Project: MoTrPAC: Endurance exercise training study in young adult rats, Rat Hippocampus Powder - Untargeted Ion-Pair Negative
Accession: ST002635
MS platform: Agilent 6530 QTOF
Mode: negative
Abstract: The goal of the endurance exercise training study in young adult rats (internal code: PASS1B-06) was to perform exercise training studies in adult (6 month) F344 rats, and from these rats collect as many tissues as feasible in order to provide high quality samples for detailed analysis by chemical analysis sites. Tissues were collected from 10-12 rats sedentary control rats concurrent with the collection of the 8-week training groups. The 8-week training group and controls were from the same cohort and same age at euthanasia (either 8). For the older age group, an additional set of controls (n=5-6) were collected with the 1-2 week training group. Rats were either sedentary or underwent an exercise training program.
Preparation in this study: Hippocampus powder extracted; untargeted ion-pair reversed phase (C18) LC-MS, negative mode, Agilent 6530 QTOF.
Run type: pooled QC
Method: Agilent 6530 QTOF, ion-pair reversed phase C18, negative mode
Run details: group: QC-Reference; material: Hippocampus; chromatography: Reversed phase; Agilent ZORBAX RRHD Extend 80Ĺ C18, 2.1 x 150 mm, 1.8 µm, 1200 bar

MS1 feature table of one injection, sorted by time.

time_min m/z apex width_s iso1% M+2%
7.25 962.027 6.4e2 7 - -
7.25 966.000 5.9e2 6 - -
7.27 611.147 7.9e2 25 - -
7.28 425.972 9.1e2 7 - -
7.28 985.144 8.9e2 13 - -
7.30 601.931 7.3e2 8 - -
7.31 1007.132 1.3e3 7 - -
7.31 665.964 6.9e2 12 - -
7.33 706.952 8.0e2 8 - -
7.35 756.949 7.8e2 10 - -
7.36 551.028 9.3e2 24 - -
7.36 558.966 6.3e2 14 - -
7.36 957.971 6.0e2 5 - -
7.38 604.973 1.8e3 15 - -
7.38 562.985 1.4e3 39 - -
7.38 722.953 1.1e3 20 - -
7.38 631.966 8.4e2 9 - -
7.38 588.005 7.2e2 14 - -
7.38 786.971 6.8e2 12 - -
7.38 608.964 6.4e2 10 - -
7.40 480.985 2.1e3 45 - -
7.40 518.953 1.0e3 16 - -
7.40 686.978 8.7e2 21 - -
7.40 299.006 8.5e2 47 - -
7.40 762.963 8.1e2 24 - -
7.40 728.958 7.9e2 8 - -
7.40 638.979 7.9e2 14 - -
7.40 618.919 7.1e2 17 - -
7.40 627.013 6.5e2 14 - -
7.40 620.924 5.9e2 7 - -
7.41 710.993 1.5e3 8 - -
7.41 387.026 1.1e3 50 - -
7.41 616.914 8.8e2 37 - -
7.41 646.961 6.9e2 7 - -
7.41 782.945 6.2e2 14 - -
7.43 680.961 1.6e3 24 - -
7.43 482.984 1.5e3 8 - -
7.43 589.978 1.2e3 12 - -
7.43 704.979 1.2e3 35 - -
7.43 675.017 1.0e3 14 - -
7.43 746.963 8.0e2 31 55 -
7.43 760.925 6.0e2 10 - -
7.45 513.017 1.2e3 12 - -
7.45 381.009 1.2e3 19 - -
7.45 708.956 7.6e2 7 - -
7.46 507.002 1.8e3 12 - -
7.46 524.973 1.3e3 19 - -
7.46 648.964 1.1e3 10 - -
7.46 568.962 1.0e3 9 - -
7.46 614.989 9.3e2 9 - -
7.46 442.973 8.5e2 6 - -
7.46 490.993 8.4e2 12 - -
7.48 542.973 1.5e3 7 - -
7.48 486.963 1.1e3 5 - -
7.48 464.989 9.6e2 23 - -
7.48 566.962 9.4e2 10 - -
7.48 496.993 8.3e2 8 - -
7.48 732.950 8.0e2 17 - -
7.48 526.971 7.4e2 7 - -
7.50 1024.007 1.6e3 6 - -
7.50 712.990 1.0e3 10 - -
7.50 475.004 8.5e2 7 - -
7.50 616.962 7.6e2 11 - -
7.50 596.958 7.4e2 19 - -
7.50 676.951 7.2e2 8 - -
7.50 780.967 5.9e2 10 - -
7.51 606.978 1.4e3 8 - -
7.51 557.006 1.1e3 7 - -
7.51 754.976 8.6e2 7 - -
7.51 748.959 8.4e2 8 - -
7.51 576.986 7.9e2 7 - -
7.51 684.946 7.7e2 9 - -
7.51 452.991 7.3e2 8 - -
7.51 650.974 7.2e2 7 - -
7.51 652.959 6.7e2 6 - -
7.53 590.978 1.1e3 10 - -
7.53 510.972 9.8e2 10 - -
7.53 350.110 9.7e2 8 - -
7.53 171.986 9.1e2 9 - -
7.55 548.991 1.6e3 11 - -
7.55 637.000 9.9e2 9 - -
7.55 726.945 7.9e2 12 - -
7.55 656.944 7.8e2 15 - -
7.56 390.142 1.4e3 7 - -
7.56 539.000 9.2e2 25 - -
7.56 724.943 9.1e2 6 - -
7.56 608.984 8.8e2 7 - -
7.56 746.973 5.9e2 7 - -
7.58 640.954 1.2e3 15 - -
7.58 564.985 1.0e3 16 - -
7.58 566.973 1.0e3 9 - -
7.58 744.911 8.4e2 9 - -
7.60 598.959 2.1e3 36 - -
7.60 372.171 1.8e3 12 - -
7.60 556.971 1.6e3 15 - -
7.60 630.991 1.3e3 21 - -
7.60 497.006 1.1e3 12 - -
7.60 424.998 1.0e3 6 - -
7.60 432.113 9.9e2 6 - -
7.60 514.122 7.8e2 11 - -
7.60 728.966 7.5e2 8 - -
7.61 378.188 1.1e3 13 - -
7.61 467.023 8.7e2 17 - -
7.61 732.960 8.6e2 10 - -
7.61 904.937 6.1e2 8 - -
7.63 100.934 1.2e3 22 - -
7.63 700.930 1.2e3 13 - -
7.63 762.963 1.0e3 17 - -
7.63 648.975 9.9e2 12 - -
7.63 627.022 9.4e2 8 - -
7.63 618.180 9.2e2 14 - -
7.63 526.976 8.7e2 12 - -
7.63 588.007 8.5e2 8 - -
7.63 654.991 7.9e2 11 - -
7.63 496.162 7.8e2 17 - -
7.65 638.975 1.3e3 11 - -
7.65 834.986 7.9e2 16 - -
7.65 742.168 7.8e2 15 - -
7.65 662.104 6.2e2 6 - -
7.66 593.018 1.5e3 19 - -
7.66 99.926 1.4e3 8 - -
7.66 143.992 1.4e3 17 - -
7.66 664.963 1.3e3 19 47 -
7.66 671.977 9.7e2 19 - -
7.66 788.950 6.8e2 8 - -
7.66 429.014 6.2e2 13 - -
7.66 639.125 5.9e2 14 - -
7.68 628.991 2.2e3 15 32 -
7.68 214.182 1.7e3 23 - -
7.68 578.165 1.7e3 11 25 -
7.68 662.988 1.6e3 15 - -
7.68 622.976 1.5e3 18 - -
7.68 554.147 1.2e3 9 - -
7.68 644.991 1.1e3 10 - -
7.68 482.980 1.1e3 12 - -
7.68 675.019 1.1e3 11 - -
7.68 646.972 1.1e3 15 - -
7.68 390.144 1.0e3 11 - -
7.68 476.137 1.0e3 15 - -
7.68 340.994 9.9e2 17 - -
7.68 572.990 9.6e2 12 - -
7.68 557.127 8.8e2 14 - -
7.68 520.970 8.1e2 30 - -
7.68 618.912 8.1e2 6 - -
7.68 766.936 7.4e2 21 - -
7.68 474.969 7.4e2 24 - -
7.68 610.969 6.5e2 15 - -
7.68 374.992 6.3e2 16 - -
7.68 398.982 6.1e2 9 - -
7.70 511.018 1.9e3 14 - -
7.70 454.174 1.6e3 16 - -
7.70 141.017 1.2e3 52 - -
7.70 506.005 1.1e3 16 - -
7.70 600.953 1.0e3 18 - -
7.70 581.987 9.3e2 10 - -
7.70 792.994 9.2e2 13 - -
7.70 752.990 8.6e2 6 - -
7.70 716.936 8.6e2 9 - -
7.70 346.295 8.4e2 13 - -
7.70 551.029 8.4e2 13 - -
7.70 744.991 7.7e2 11 - -
7.70 698.939 7.2e2 12 - -
7.70 624.939 7.1e2 6 - -
7.70 621.002 7.0e2 21 - -
7.70 804.947 6.8e2 25 - -
7.70 846.944 6.6e2 15 - -
7.70 128.950 6.5e2 8 - -
7.70 868.985 6.3e2 9 - -
7.71 498.984 2.0e3 13 - -
7.71 217.004 1.8e3 12 - -
7.71 522.972 1.7e3 12 - -
7.71 460.190 1.5e3 15 - -
7.71 982.015 1.2e3 28 - -
7.71 660.168 1.2e3 17 - -
7.71 234.976 1.1e3 16 - -
7.71 440.969 9.5e2 39 - -
7.71 582.974 9.3e2 10 - -
7.71 631.959 9.0e2 6 - -
7.71 728.969 8.6e2 8 - -
7.71 554.150 8.2e2 12 - -
7.71 670.977 7.7e2 12 - -
7.73 469.029 1.8e3 18 - -
7.73 536.176 1.8e3 16 - -
7.73 296.184 1.3e3 11 - -
7.73 658.937 1.2e3 5 - -
7.73 704.978 1.2e3 14 - -
7.73 589.983 1.1e3 9 - -
7.73 640.956 9.0e2 8 - -
7.73 456.994 8.5e2 53 - -
7.73 507.038 7.7e2 5 - -
7.73 634.945 7.2e2 8 - -
7.73 786.980 7.2e2 16 - -
7.75 710.992 2.1e3 16 - -
7.75 545.013 1.6e3 23 - -
7.75 542.193 9.5e2 8 - -
7.75 558.960 8.3e2 11 - -
7.75 768.968 7.9e2 14 - -
7.75 117.929 6.8e2 7 - -
7.76 546.988 1.7e3 20 - -
7.76 59.015 1.6e3 10 - -
7.76 472.146 1.2e3 16 - -
7.76 686.973 1.1e3 19 - -
7.76 722.954 1.1e3 15 - -
7.76 540.972 1.1e3 17 - -
7.76 581.140 8.7e2 11 - -
7.76 595.989 6.4e2 10 - -
7.78 539.151 8.7e2 11 - -
7.78 299.005 8.3e2 8 - -
7.78 592.949 7.3e2 10 - -
7.80 425.972 1.0e3 17 - -
7.80 483.955 6.5e2 12 - -
7.80 631.967 6.2e2 5 - -
7.81 457.149 8.3e2 17 - -
7.81 465.989 7.7e2 11 - -
7.81 463.166 7.6e2 11 - -
7.83 507.975 1.2e3 24 - -
7.86 408.007 1.4e3 7 - -
7.86 503.000 7.6e2 6 - -
7.86 427.016 6.7e2 9 - -
7.86 509.015 6.4e2 14 - -
7.88 669.047 1.6e3 6 - -
7.88 606.983 7.7e2 11 - -
7.88 323.029 6.1e2 9 - -
7.88 472.002 5.9e2 8 - -
7.88 516.963 5.8e2 7 - -
7.90 589.977 1.2e3 25 - -
7.90 492.983 6.4e2 11 - -
7.90 673.952 6.2e2 18 - -
7.91 754.023 8.7e2 7 69 -
7.91 565.968 6.5e2 10 - -
7.96 472.006 6.3e2 7 - -
8.01 695.086 1.3e3 8 - -
8.01 710.097 1.3e3 6 - -
8.01 671.075 1.1e3 7 - -
8.03 347.039 1.1e3 9 - -
8.03 432.015 5.9e2 6 - -
8.06 362.050 7.8e2 9 - -
8.11 583.961 6.6e2 26 - -
8.21 628.994 7.1e2 6 - -
8.25 465.985 7.2e2 29 - -
8.26 472.009 6.5e2 9 - -
8.30 469.028 9.0e2 13 - -
8.33 243.900 8.9e2 20 - -
8.33 245.895 6.1e2 10 - -
8.36 225.927 8.4e2 13 - -
8.45 984.995 9.9e2 37 - -
8.48 1037.932 6.7e2 21 - -
8.51 685.964 1.0e3 12 - -
8.51 693.009 8.6e2 10 - -
8.51 709.131 8.6e2 8 - -
8.51 696.128 6.6e2 7 - -
8.53 730.119 1.8e3 8 - -
8.53 1077.183 1.6e3 6 - -
8.53 970.034 1.6e3 10 52 -
8.53 1096.286 1.5e3 11 48 -
8.53 513.037 1.5e3 8 - -
8.53 409.051 1.4e3 6 - -
8.53 444.026 1.4e3 9 - -
8.53 879.039 1.3e3 7 - -
8.53 461.996 1.3e3 4 - -
8.53 1099.163 1.2e3 7 - -
8.53 822.062 1.1e3 10 - -
8.53 707.135 9.7e2 6 - -
8.53 690.031 9.6e2 9 - -
8.53 1055.013 9.3e2 7 - -
8.53 507.020 8.3e2 8 - -
8.53 835.054 8.2e2 7 - -
8.53 1048.992 7.7e2 6 - -
8.53 1184.069 6.1e2 6 - -
8.53 1161.964 6.0e2 11 - -
8.55 1163.103 1.7e3 6 45 -
8.55 1078.137 1.6e3 7 53 -
8.55 535.019 1.6e3 7 - -
8.55 614.047 1.5e3 10 - -
8.55 526.027 1.5e3 8 - -
8.55 1100.117 1.4e3 6 - -
8.55 1185.086 1.3e3 5 - -
8.55 529.001 1.3e3 6 - -
8.55 608.029 1.3e3 10 - -
8.55 1055.201 1.3e3 7 - -
8.55 819.085 1.3e3 8 - -
8.55 815.026 1.2e3 7 - -
8.55 600.992 1.0e3 6 - -
8.55 537.993 8.6e2 12 - -
8.55 586.045 8.1e2 8 - -
8.55 964.010 8.0e2 9 - -
8.55 1118.082 7.0e2 7 - -
8.55 749.036 6.9e2 5 - -
8.55 772.033 6.8e2 6 - -
8.55 625.998 6.4e2 7 - -
8.55 1096.103 6.1e2 7 - -
8.55 543.999 5.9e2 7 - -
8.56 813.071 1.9e3 9 29 -
8.56 816.041 1.8e3 9 - -
8.56 794.059 1.5e3 9 40 -
8.56 1106.126 1.4e3 7 46 -
8.56 791.086 1.3e3 7 - -
8.56 600.984 1.1e3 11 - -
8.56 815.092 9.5e2 5 - -
8.56 985.998 9.3e2 8 - -
8.56 797.101 8.3e2 9 - -
8.56 530.957 8.2e2 9 - -
8.56 587.147 7.8e2 7 - -
8.56 99.925 7.2e2 12 - -
8.56 955.971 6.0e2 7 - -
8.58 535.016 1.6e3 11 - -
8.58 1012.311 1.1e3 11 42 -
8.58 504.046 1.0e3 9 - -
8.58 837.011 9.4e2 4 - -
8.58 617.021 9.1e2 13 - -
8.58 115.921 8.4e2 32 - -
8.58 679.945 8.0e2 7 - -
8.58 1181.264 8.0e2 8 - -
8.58 611.004 7.1e2 10 - -
8.58 619.994 5.9e2 10 - -
8.58 1052.947 5.8e2 6 - -
8.60 132.924 1.0e3 34 - -
8.60 594.969 6.6e2 11 - -
8.61 770.943 6.4e2 17 - -
8.65 161.914 1.0e3 19 - -
8.65 897.196 7.0e2 12 - -
8.75 545.014 8.8e2 24 - -
8.76 595.144 8.6e2 5 - -
8.76 671.983 6.2e2 6 - -
8.81 463.012 1.1e3 20 - -
8.81 59.014 7.9e2 17 - -
8.83 243.899 9.0e2 13 - -
8.83 401.900 6.5e2 19 - -
8.83 571.851 6.0e2 12 - -
8.88 589.977 1.1e3 8 - -
8.88 422.994 6.4e2 11 - -
8.88 507.980 5.9e2 7 - -
8.88 217.002 5.8e2 10 - -
8.94 431.032 6.4e2 6 - -
8.94 656.832 6.1e2 6 - -
9.01 984.166 8.3e2 8 - -
9.01 1003.173 7.3e2 9 - -
9.03 940.201 1.7e3 5 36 -
9.03 753.082 1.1e3 10 - -
9.03 741.089 1.0e3 8 - -
9.03 845.362 9.3e2 12 - -
9.03 739.024 7.3e2 8 - -
9.04 734.066 2.0e3 11 35 -
9.04 671.075 1.7e3 11 49 -
9.04 667.065 1.5e3 9 - -
9.04 961.189 1.4e3 6 78 -
9.04 980.664 1.2e3 8 - -
9.04 669.060 9.2e2 10 - -
9.04 958.675 7.7e2 5 - -
9.04 947.185 6.7e2 7 - -
9.06 980.187 2.2e3 10 - -
9.06 756.052 1.6e3 13 37 -
9.06 978.980 1.2e3 6 - -
9.06 939.199 1.2e3 5 - -
9.06 950.199 1.1e3 9 100 -
9.06 982.190 9.2e2 9 - -
9.06 731.103 7.8e2 14 - -
9.06 810.337 6.3e2 11 - -
9.08 1002.172 1.6e3 9 - -
9.08 678.094 1.4e3 10 - -
9.08 841.030 1.2e3 12 - -
9.08 802.312 1.0e3 13 64 -
9.08 637.129 8.0e2 9 - -
9.08 926.008 6.8e2 16 - -
9.08 661.127 6.3e2 6 - -
9.08 752.040 6.2e2 6 - -
9.09 733.050 1.4e3 10 - -
9.09 1016.998 1.0e3 12 - -
9.09 972.177 8.3e2 7 109 -
9.09 658.108 7.7e2 9 - -
9.09 57.977 7.5e2 6 - -
9.09 1101.978 7.1e2 12 - -
9.09 827.108 6.1e2 10 - -
9.11 1188.256 1.0e3 7 75 -
9.11 846.359 7.7e2 9 - -
9.11 1040.120 7.4e2 8 - -
9.11 59.015 7.3e2 15 - -
9.13 817.161 2.0e3 9 45 21
9.13 847.046 1.9e3 12 - -
9.13 576.106 1.2e3 10 - -
9.13 932.023 1.2e3 12 - -
9.13 755.033 9.8e2 11 - -
9.13 668.066 7.8e2 11 - -
9.13 811.145 7.3e2 5 - -
9.14 555.126 1.2e3 9 - -
9.21 844.161 1.8e3 5 42 -
9.21 117.019 1.0e3 7 - -
9.21 822.181 1.0e3 7 43 -
9.21 888.122 6.4e2 4 - -
9.23 651.116 1.7e3 7 29 -
9.23 866.144 9.7e2 7 - -
9.23 906.050 6.5e2 7 - -
9.24 736.094 9.2e2 7 - -
9.24 799.093 9.1e2 8 - -
9.24 862.154 8.0e2 6 - -
9.24 733.116 6.2e2 10 - -
9.31 698.117 7.1e2 6 - -
9.33 161.914 6.6e2 19 - -
9.34 604.071 1.8e3 6 - -
9.34 1176.071 1.5e3 6 44 -
